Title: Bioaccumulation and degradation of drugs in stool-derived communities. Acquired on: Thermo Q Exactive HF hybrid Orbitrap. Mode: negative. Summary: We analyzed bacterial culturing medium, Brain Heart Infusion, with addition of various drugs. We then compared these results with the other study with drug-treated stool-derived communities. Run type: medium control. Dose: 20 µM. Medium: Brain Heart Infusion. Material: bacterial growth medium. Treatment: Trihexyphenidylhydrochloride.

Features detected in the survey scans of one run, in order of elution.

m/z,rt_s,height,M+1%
201.088,48,5.8e5,-
156.030,48,3.7e5,-
509.209,48,3.4e5,-
246.078,48,2.5e5,-
154.050,48,2.2e5,-
293.055,48,1.7e5,-
184.041,48,1.7e5,-
315.156,48,1.7e5,-
252.037,48,1.5e5,-
345.135,48,1.4e5,-
309.101,49,1.0e6,17
329.013,49,7.4e5,-
219.059,49,5.7e5,-
362.141,49,4.8e5,34
237.041,49,3.3e5,-
325.141,49,2.6e5,-
441.168,49,2.5e5,-
182.387,49,2.2e5,-
196.097,49,2.1e5,-
491.251,49,2.0e5,-
220.062,49,1.6e5,-
218.997,49,1.3e5,-
301.141,49,1.2e6,15
389.154,49,8.3e5,18
243.135,49,7.4e5,-
295.109,49,6.6e5,-
357.167,49,4.4e5,-
197.056,49,4.3e5,-
283.007,49,3.3e5,-
297.075,49,3.3e5,-
366.166,49,3.2e5,-
467.097,49,3.2e5,-
256.950,49,2.9e5,-
184.079,49,2.8e5,-
233.012,49,2.7e5,-
183.780,49,2.6e5,-
195.077,49,2.6e5,-
157.050,49,2.5e5,-
157.014,49,2.3e5,-
179.038,49,2.3e5,-
169.017,49,2.3e5,-
260.078,49,2.2e5,-
394.198,49,1.7e5,-
110.691,49,1.5e5,-
205.017,49,1.4e5,-
480.172,49,1.4e6,25
331.156,49,9.2e5,-
374.144,49,8.6e5,22
112.016,49,5.8e5,-
266.115,49,3.6e5,-
324.010,49,3.1e5,-
370.016,49,2.9e5,-
171.029,49,2.6e5,-
372.182,49,2.5e5,-
427.225,49,2.1e5,-
281.115,49,2.0e5,-
311.125,49,1.8e5,-
286.177,49,1.6e5,-
312.010,49,1.5e5,-
289.121,49,1.5e5,-
152.071,49,1.4e5,-
342.204,50,1.2e6,16
151.006,50,9.9e5,-
251.070,50,6.0e5,-
389.052,50,5.9e5,-
146.045,50,3.6e5,-
424.225,50,3.4e5,-
257.078,50,3.0e5,-
247.109,50,2.8e5,-
217.065,50,2.5e5,-
420.182,50,2.1e5,-
228.088,50,1.9e5,-
354.082,50,1.9e5,-
316.119,50,1.8e5,-
217.091,50,1.7e5,-
79.956,50,1.6e5,-
290.107,50,1.6e5,-
187.061,50,1.4e5,-
425.209,50,6.5e5,-
194.045,50,5.2e5,-
173.062,50,5.2e5,-
257.067,50,4.6e5,-
410.209,50,4.0e5,-
328.156,50,3.5e5,-
246.991,50,3.5e5,-
227.089,50,3.3e5,-
334.056,50,3.0e5,-
226.018,50,2.8e5,-
102.019,50,2.6e5,-
149.024,50,2.4e5,-
413.209,50,2.2e5,-
538.294,50,2.1e5,-
72.775,50,2.1e5,-
315.922,50,1.8e5,-
172.991,50,1.8e5,-
72.774,50,1.8e5,-
263.035,50,1.6e5,-
215.053,50,1.5e5,-
155.001,50,1.4e5,-
193.053,50,1.4e5,-
279.112,50,1.4e5,-
383.128,50,1.4e5,-
260.114,50,1.3e5,-
241.041,50,1.3e5,-
335.127,50,1.3e5,-
229.119,51,1.4e6,-
425.173,51,1.0e6,19
231.077,51,8.6e5,-
332.059,51,8.3e5,-
200.056,51,4.7e5,-
248.060,51,3.8e5,-
456.195,51,2.8e5,-
467.082,51,2.8e5,-
168.066,51,2.3e5,-
119.036,51,2.0e5,-
89.004,51,1.9e5,-
447.192,51,1.8e5,-
444.156,51,1.7e5,-
154.998,51,1.6e5,-
94.029,51,1.5e5,-
183.130,51,8.0e5,-
254.067,51,5.9e5,19
148.043,51,3.2e5,-
303.099,51,3.1e5,-
113.008,51,1.6e5,-
297.109,51,1.6e5,-
487.144,51,1.5e5,-
419.208,51,1.4e5,-
296.082,52,4.3e5,-
262.096,52,3.9e5,-
304.079,52,3.5e5,-
215.067,52,2.5e5,-
432.145,52,2.4e5,-
173.926,52,1.8e5,-
321.110,52,1.7e5,-
361.096,52,1.7e5,-
397.119,52,1.5e5,-
325.120,52,1.1e6,17
135.010,52,1.9e5,-
264.094,52,1.4e5,-
234.061,52,1.4e5,-
417.200,52,1.4e5,-
272.125,52,9.2e5,12
134.046,52,8.7e5,-
243.081,52,3.9e5,-
199.072,52,1.9e5,-
239.997,52,1.7e5,-
303.131,52,1.4e5,-
227.117,52,1.3e5,-
241.083,53,1.5e6,-
272.104,53,1.2e6,18
182.045,53,6.4e5,-
253.083,53,4.6e5,-
288.109,53,3.6e5,-
143.046,53,2.5e5,-
432.181,53,2.0e5,-
325.044,53,1.5e5,-
241.191,53,6.7e5,-
538.209,53,6.7e5,25
567.247,53,2.3e5,-
601.159,53,2.2e5,-
79.956,53,2.0e5,-
105.016,53,1.4e5,-
114.019,54,7.1e5,-
355.076,54,3.5e5,-
80.964,54,2.8e5,-
180.066,54,1.5e6,-
468.247,54,1.2e6,21
483.211,54,9.9e5,25
318.110,54,9.7e5,-
169.061,54,9.4e5,-
341.044,54,8.8e5,16
514.231,54,6.1e5,-
129.019,54,4.5e5,-
276.112,54,4.2e5,-
75.008,54,2.8e5,-
286.141,54,9.9e5,-
277.060,54,9.4e5,13
194.996,54,6.3e5,-
277.096,54,5.3e5,-
127.039,54,3.5e5,-
242.086,54,1.7e5,-
278.109,54,1.6e5,-
276.055,55,2.9e5,-
271.040,55,2.5e5,-
169.014,55,2.4e5,-
279.093,55,2.0e5,-
219.068,55,1.8e5,-
306.110,55,1.7e5,-
246.044,55,1.6e5,-
154.033,55,1.6e5,-
779.293,55,1.5e5,-
287.033,55,1.5e5,-
285.146,55,1.4e5,-
242.067,55,1.4e5,-
162.982,55,1.4e5,-
111.008,55,1.4e5,-
173.045,55,1.6e6,12
190.076,55,1.5e6,-
128.034,55,1.5e6,-
